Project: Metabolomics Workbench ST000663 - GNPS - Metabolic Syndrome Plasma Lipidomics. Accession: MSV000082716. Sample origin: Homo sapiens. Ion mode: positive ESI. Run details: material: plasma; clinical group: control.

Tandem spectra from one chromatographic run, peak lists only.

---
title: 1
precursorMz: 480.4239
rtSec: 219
mass_to_charge: [480.422, 463.398, 463.125, 462.376, 445.367, 371.106, 297.086, 281.054, 239.145, 223.062, 207.033, 133.087, 89.117, 88.113]
intensity: [51, 98, 19, 9, 21, 19, 20, 45, 9, 35, 14, 9, 35, 100]

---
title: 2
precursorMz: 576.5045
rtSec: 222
mass_to_charge: [559.471, 559.381, 559.326, 559.309, 541.460, 523.456, 516.310, 457.289, 403.361, 279.232, 279.094, 217.014, 147.115, 119.085]
intensity: [100, 8, 6, 18, 36, 11, 6, 9, 6, 43, 6, 5, 12, 8]

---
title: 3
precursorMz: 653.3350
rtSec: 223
mass_to_charge: [636.323, 597.219, 541.158, 485.098, 447.175, 409.069, 369.183, 352.998, 329.098, 181.026]
intensity: [5, 100, 46, 6, 6, 12, 31, 4, 9, 4]

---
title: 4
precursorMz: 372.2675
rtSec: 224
mass_to_charge: [372.272, 355.194, 355.111, 327.204, 249.163, 235.149, 220.126, 205.101, 167.095, 119.086, 117.072]
intensity: [87, 9, 39, 5, 9, 100, 31, 6, 4, 40, 4]

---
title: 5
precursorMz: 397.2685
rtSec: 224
mass_to_charge: [397.267, 380.208, 341.239, 337.246, 323.229, 285.167, 262.159, 256.966, 216.956, 150.027, 149.023]
intensity: [42, 11, 21, 7, 100, 6, 6, 37, 42, 56, 5]

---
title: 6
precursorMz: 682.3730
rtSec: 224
mass_to_charge: [682.379, 665.354, 545.249, 531.265, 441.190, 307.115, 237.161, 133.067, 133.060, 119.086]
intensity: [79, 100, 13, 3, 7, 10, 23, 16, 3, 19]

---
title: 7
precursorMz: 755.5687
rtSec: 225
mass_to_charge: [755.573, 695.550, 681.533, 663.511, 457.299, 415.307, 415.276, 397.288, 365.142, 341.241, 323.244, 323.228, 285.169, 173.040]
intensity: [100, 15, 37, 18, 13, 18, 24, 75, 6, 8, 10, 12, 6, 5]

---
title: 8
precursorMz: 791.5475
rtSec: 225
mass_to_charge: [791.554, 774.475, 755.568, 681.554, 681.529, 663.521, 663.494, 433.269, 433.240, 401.197, 397.267, 341.240, 323.223, 184.075]
intensity: [100, 4, 19, 10, 11, 9, 4, 10, 5, 28, 9, 7, 10, 7]

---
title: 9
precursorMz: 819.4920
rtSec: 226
mass_to_charge: [757.253, 742.444, 742.403, 683.538, 524.280, 461.276, 460.241, 429.243, 419.026, 342.022, 306.108, 220.101, 219.188, 219.174]
intensity: [8, 100, 3, 9, 27, 5, 8, 35, 3, 3, 21, 9, 5, 12]

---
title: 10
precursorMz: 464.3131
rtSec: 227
mass_to_charge: [447.291, 429.080, 359.032, 237.167, 235.149, 223.063, 181.031, 83.054]
intensity: [100, 16, 11, 16, 20, 8, 19, 7]

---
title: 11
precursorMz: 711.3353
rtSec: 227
mass_to_charge: [711.343, 633.200, 59.063]
intensity: [100, 7, 7]

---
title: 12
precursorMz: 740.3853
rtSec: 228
mass_to_charge: [740.390, 680.241, 678.107, 382.302, 381.331, 381.302, 295.231, 88.113]
intensity: [100, 8, 5, 19, 8, 76, 3, 22]

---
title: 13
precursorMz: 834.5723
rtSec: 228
mass_to_charge: [834.575, 817.544, 772.539, 761.505, 761.477, 716.455, 688.393, 660.392, 632.332, 604.335, 526.284, 355.069, 336.197, 219.176]
intensity: [47, 100, 5, 7, 10, 4, 8, 4, 11, 5, 4, 4, 6, 5]

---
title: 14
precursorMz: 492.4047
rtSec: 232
mass_to_charge: [492.404, 475.298, 419.234, 363.172, 307.109, 251.048, 102.128]
intensity: [25, 35, 20, 27, 12, 8, 100]

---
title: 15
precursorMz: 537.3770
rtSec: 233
mass_to_charge: [537.381, 504.115, 504.097, 477.316, 477.190, 435.170, 417.155, 416.892, 416.032, 403.312, 385.293, 372.942, 312.920, 282.051]
intensity: [100, 28, 16, 21, 38, 52, 60, 22, 26, 36, 26, 64, 21, 36]

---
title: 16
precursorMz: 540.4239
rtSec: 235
mass_to_charge: [523.395, 523.370, 505.339, 489.054, 432.313, 340.319, 327.202, 253.111, 237.928, 191.104, 165.094, 133.103, 125.054, 89.062]
intensity: [69, 100, 98, 21, 20, 27, 81, 46, 15, 27, 25, 17, 11, 23]

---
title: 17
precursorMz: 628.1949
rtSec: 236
mass_to_charge: [628.195, 611.164, 593.157, 445.121, 429.088, 371.101, 355.070, 341.018, 297.083, 285.010, 281.052, 266.999, 223.064, 207.032]
intensity: [42, 4, 6, 25, 14, 95, 100, 18, 9, 4, 19, 16, 24, 4]

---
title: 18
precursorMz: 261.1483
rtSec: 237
mass_to_charge: [226.182, 201.059, 201.027, 200.021, 160.038, 159.999, 159.029, 159.000, 158.994, 141.005, 140.980, 140.003, 99.979, 98.976]
intensity: [7, 17, 12, 13, 23, 11, 21, 13, 6, 20, 12, 24, 30, 100]

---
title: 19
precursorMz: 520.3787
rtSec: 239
mass_to_charge: [520.385, 503.350, 503.317, 503.215, 502.365, 485.367, 460.367, 414.272, 366.376, 184.069, 177.112, 133.084, 104.106, 89.060]
intensity: [100, 33, 73, 12, 15, 17, 19, 29, 26, 33, 12, 19, 16, 12]

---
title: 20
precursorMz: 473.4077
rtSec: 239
mass_to_charge: [473.409, 432.315, 414.279, 413.297, 413.268, 413.245, 249.022, 176.108, 59.061]
intensity: [31, 6, 8, 19, 100, 3, 8, 15, 4]

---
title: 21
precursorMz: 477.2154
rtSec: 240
mass_to_charge: [477.212, 435.167, 417.158, 379.104, 361.094, 356.904, 271.052, 234.888, 229.002, 183.042, 165.031, 147.021, 117.014, 83.051]
intensity: [54, 100, 5, 18, 3, 11, 5, 6, 64, 22, 21, 8, 9, 5]

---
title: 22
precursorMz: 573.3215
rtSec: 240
mass_to_charge: [573.321, 556.282, 487.308, 471.187, 397.199, 295.231, 263.124, 175.113, 161.133, 145.113, 135.077, 133.103, 133.071, 119.087]
intensity: [100, 4, 6, 4, 9, 3, 10, 6, 43, 2, 2, 11, 2, 15]

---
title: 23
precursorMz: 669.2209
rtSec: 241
mass_to_charge: [669.221, 652.369, 582.908, 565.235, 279.098, 237.162, 235.150, 219.176, 119.082, 59.062]
intensity: [100, 2, 4, 2, 10, 18, 2, 3, 4, 19]

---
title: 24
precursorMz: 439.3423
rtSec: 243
mass_to_charge: [439.338, 398.298, 335.015, 333.317, 318.966, 316.960, 315.305, 274.976, 258.968, 258.944, 256.961, 232.962, 214.956, 172.941]
intensity: [100, 28, 16, 27, 21, 13, 29, 20, 28, 14, 50, 36, 88, 13]

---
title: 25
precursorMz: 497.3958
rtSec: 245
mass_to_charge: [497.396, 462.364, 456.364, 429.374, 350.937, 332.941, 184.077, 59.062]
intensity: [100, 33, 6, 21, 5, 14, 12, 25]

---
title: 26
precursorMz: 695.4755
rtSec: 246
mass_to_charge: [695.476, 678.504, 678.444, 622.388, 597.421, 580.545, 460.277, 328.298, 242.114, 219.173]
intensity: [100, 7, 53, 8, 23, 18, 4, 5, 11, 97]

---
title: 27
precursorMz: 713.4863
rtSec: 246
mass_to_charge: [713.478, 678.486, 678.463, 597.412, 584.334, 564.426, 528.278, 472.211, 472.184, 416.148, 300.128, 299.123, 219.174, 163.112]
intensity: [100, 34, 6, 5, 6, 5, 47, 13, 8, 4, 3, 12, 22, 21]

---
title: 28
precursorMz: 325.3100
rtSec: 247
mass_to_charge: [308.271, 308.168, 208.172, 208.160, 180.182, 177.159, 138.128, 127.146, 98.980, 97.064, 55.057]
intensity: [100, 8, 72, 21, 35, 13, 11, 5, 14, 5, 14]

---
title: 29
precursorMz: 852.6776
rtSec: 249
mass_to_charge: [462.394, 444.384, 427.362, 166.086]
intensity: [100, 65, 5, 3]

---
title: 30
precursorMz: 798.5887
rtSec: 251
mass_to_charge: [391.284, 279.160, 261.149, 167.034, 149.023]
intensity: [100, 9, 4, 7, 20]

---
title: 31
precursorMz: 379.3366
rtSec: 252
mass_to_charge: [379.340, 318.999, 275.010, 274.971, 261.145, 258.957, 256.993, 256.969, 256.956, 232.964, 225.150, 214.953, 172.942, 149.023]
intensity: [100, 8, 13, 8, 5, 7, 12, 9, 22, 5, 8, 48, 9, 20]

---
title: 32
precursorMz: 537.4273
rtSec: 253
mass_to_charge: [537.431, 520.126, 477.327, 477.183, 433.377, 429.372, 417.283, 417.152, 375.286, 299.052, 282.055, 214.949, 166.106, 59.062]
intensity: [100, 18, 80, 3, 8, 14, 10, 9, 8, 7, 4, 6, 5, 30]

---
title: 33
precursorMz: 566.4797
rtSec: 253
mass_to_charge: [566.484, 549.381, 548.379, 479.383, 369.353, 259.256, 149.029, 147.112, 88.113]
intensity: [43, 6, 4, 5, 100, 8, 3, 4, 16]

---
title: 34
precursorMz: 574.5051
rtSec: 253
mass_to_charge: [574.505, 557.473, 539.467, 539.441, 521.447, 465.429, 437.443, 419.426, 401.416, 311.298, 283.263, 241.214, 162.135, 161.133]
intensity: [27, 83, 20, 9, 6, 37, 100, 52, 19, 6, 5, 5, 8, 15]

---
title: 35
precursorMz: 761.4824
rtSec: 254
mass_to_charge: [761.485, 744.486, 744.458, 701.395, 688.381, 219.174, 179.107]
intensity: [100, 4, 12, 5, 3, 94, 6]

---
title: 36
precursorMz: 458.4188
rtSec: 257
mass_to_charge: [458.413, 441.343, 440.346, 416.315, 398.298, 286.174, 173.042, 155.031, 88.112]
intensity: [41, 5, 11, 10, 92, 72, 10, 3, 100]

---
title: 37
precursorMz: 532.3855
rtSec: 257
mass_to_charge: [532.384, 515.346, 413.293, 411.271, 370.347, 369.268, 352.262, 351.255, 297.242, 133.065, 129.053, 119.086, 111.116]
intensity: [100, 8, 21, 21, 13, 10, 27, 13, 3, 18, 4, 4, 4]

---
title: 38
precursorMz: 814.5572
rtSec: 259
mass_to_charge: [814.556, 796.532, 642.223, 184.072]
intensity: [100, 14, 4, 21]

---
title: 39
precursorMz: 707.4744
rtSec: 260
mass_to_charge: [707.485, 690.473, 647.449, 647.255, 647.228, 634.405, 634.377, 634.351, 578.321, 416.218, 413.255, 219.176, 203.141, 163.112]
intensity: [100, 7, 12, 6, 4, 2, 13, 3, 19, 6, 4, 65, 3, 9]

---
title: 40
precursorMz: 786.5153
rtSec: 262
mass_to_charge: [786.511, 768.560, 768.531, 751.546, 726.496, 726.393, 724.381, 724.164, 654.519, 396.293, 379.208, 184.072, 149.025, 59.065]
intensity: [100, 5, 8, 3, 12, 4, 5, 2, 4, 8, 8, 16, 5, 3]

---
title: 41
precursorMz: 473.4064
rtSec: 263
mass_to_charge: [473.413, 455.400, 444.383, 428.400, 416.393, 414.279, 413.348, 413.324, 413.267, 203.110, 190.107, 189.105, 59.062]
intensity: [41, 100, 11, 3, 8, 4, 6, 8, 58, 4, 5, 6, 4]

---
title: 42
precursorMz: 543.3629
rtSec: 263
mass_to_charge: [543.367, 526.129, 483.357, 483.138, 334.965, 308.963, 302.067, 298.880, 284.043, 283.052, 227.038, 225.079, 225.061, 224.068]
intensity: [100, 1, 13, 1, 2, 2, 4, 2, 2, 5, 2, 2, 2, 2]

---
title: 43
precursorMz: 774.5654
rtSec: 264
mass_to_charge: [774.560, 756.552, 184.073]
intensity: [100, 56, 24]

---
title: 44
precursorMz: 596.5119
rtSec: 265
mass_to_charge: [596.508, 579.492, 579.401, 578.418, 561.488, 543.480, 533.494, 525.472, 405.379, 385.375, 281.242, 263.239, 245.228, 177.113]
intensity: [80, 66, 12, 5, 100, 18, 5, 6, 3, 3, 4, 6, 4, 4]

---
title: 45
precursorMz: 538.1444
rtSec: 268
mass_to_charge: [538.151, 521.125, 503.107, 415.037, 299.060, 297.080, 281.053, 265.027, 248.993, 225.043, 223.064, 209.012, 207.033, 191.004]
intensity: [39, 37, 14, 7, 47, 7, 97, 4, 8, 22, 100, 11, 51, 5]

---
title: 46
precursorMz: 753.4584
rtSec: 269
mass_to_charge: [753.465, 697.384, 695.526, 695.496, 641.342, 636.438, 633.429, 585.279, 529.209, 512.450, 479.232, 423.156, 413.256, 219.176]
intensity: [100, 16, 6, 8, 29, 18, 4, 14, 7, 8, 20, 7, 7, 8]

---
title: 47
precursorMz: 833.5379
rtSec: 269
mass_to_charge: [833.546, 816.522, 773.525, 771.501, 771.472, 771.444, 760.452, 729.474, 704.410, 704.390, 704.362, 686.398, 648.331, 219.173]
intensity: [100, 25, 6, 9, 5, 12, 25, 7, 8, 13, 9, 13, 4, 5]

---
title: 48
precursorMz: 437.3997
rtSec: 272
mass_to_charge: [437.400, 420.328, 419.394, 395.307, 392.285, 377.286, 317.007, 316.981, 296.208, 274.976, 256.963, 150.028, 149.023, 59.065]
intensity: [30, 17, 27, 31, 36, 46, 16, 21, 17, 47, 100, 18, 43, 23]

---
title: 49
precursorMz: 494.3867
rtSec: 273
mass_to_charge: [494.384, 477.321, 476.376, 419.351, 405.362, 404.346, 389.328, 153.056, 149.018, 125.061, 104.070, 103.134, 102.130, 59.062]
intensity: [100, 10, 18, 6, 15, 2, 2, 3, 2, 3, 8, 4, 7, 2]

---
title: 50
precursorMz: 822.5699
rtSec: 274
mass_to_charge: [805.554, 804.556, 801.971, 788.517, 787.506, 787.454, 569.342, 351.176, 350.171, 219.174, 184.072]
intensity: [3, 100, 5, 6, 50, 3, 13, 9, 14, 7, 25]

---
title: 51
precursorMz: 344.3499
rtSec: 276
mass_to_charge: [344.350, 327.205, 327.078, 251.046, 215.027, 152.063]
intensity: [77, 13, 100, 5, 6, 4]

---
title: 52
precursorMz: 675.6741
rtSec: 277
mass_to_charge: [675.674, 658.366, 615.452, 615.428, 599.459, 597.380, 457.251, 397.298, 338.343, 321.313, 303.302, 186.077, 185.077, 184.073]
intensity: [19, 4, 6, 5, 3, 3, 8, 4, 57, 6, 5, 7, 28, 100]

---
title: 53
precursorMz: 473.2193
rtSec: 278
mass_to_charge: [473.223, 417.161, 361.096, 305.032, 229.004, 210.993, 165.030, 147.117, 147.020, 129.011, 117.010]
intensity: [38, 100, 10, 5, 7, 4, 8, 7, 18, 3, 3]

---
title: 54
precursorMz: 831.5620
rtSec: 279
mass_to_charge: [814.528, 814.506, 814.466, 814.424, 758.486, 702.440, 702.393, 702.367, 646.321, 540.272, 484.205, 413.267, 231.176, 219.173]
intensity: [23, 15, 69, 32, 13, 13, 24, 78, 24, 22, 45, 41, 26, 100]

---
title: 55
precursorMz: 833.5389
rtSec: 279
mass_to_charge: [833.542, 798.509, 742.445, 704.391, 648.330, 592.267, 562.326, 524.279, 498.227, 486.225, 417.162, 219.175, 217.159, 163.112]
intensity: [100, 6, 5, 10, 11, 18, 3, 8, 3, 3, 6, 18, 4, 3]

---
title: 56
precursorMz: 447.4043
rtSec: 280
mass_to_charge: [429.376, 429.342, 429.252, 419.345, 412.387, 391.285, 387.218, 377.264, 181.050, 177.089, 167.072, 165.088, 149.026, 139.041]
intensity: [88, 83, 22, 21, 32, 16, 33, 16, 100, 17, 21, 13, 27, 29]

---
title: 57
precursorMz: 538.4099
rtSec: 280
mass_to_charge: [521.117, 503.374, 503.107, 489.041, 415.029, 400.985, 326.964, 307.300, 299.059, 297.084, 281.053, 225.045, 223.063, 207.032]
intensity: [98, 35, 31, 11, 8, 12, 11, 10, 30, 20, 100, 13, 80, 24]

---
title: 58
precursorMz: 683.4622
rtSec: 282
mass_to_charge: [683.454, 666.357, 666.333, 624.431, 623.315, 622.326, 622.315, 622.293, 567.259, 566.280, 566.260, 563.300, 500.448, 309.282]
intensity: [53, 13, 9, 67, 100, 8, 6, 13, 21, 5, 5, 8, 16, 6]

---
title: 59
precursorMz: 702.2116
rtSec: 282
mass_to_charge: [644.294, 643.295, 445.156, 445.118, 429.092, 371.104, 359.027, 355.068, 341.024, 299.063, 297.087, 281.052, 266.999, 223.067]
intensity: [38, 32, 21, 68, 93, 100, 28, 98, 62, 17, 24, 74, 33, 47]

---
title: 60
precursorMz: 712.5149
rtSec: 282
mass_to_charge: [712.515, 694.365, 677.497, 621.319, 89.117, 88.111]
intensity: [73, 38, 25, 100, 6, 33]
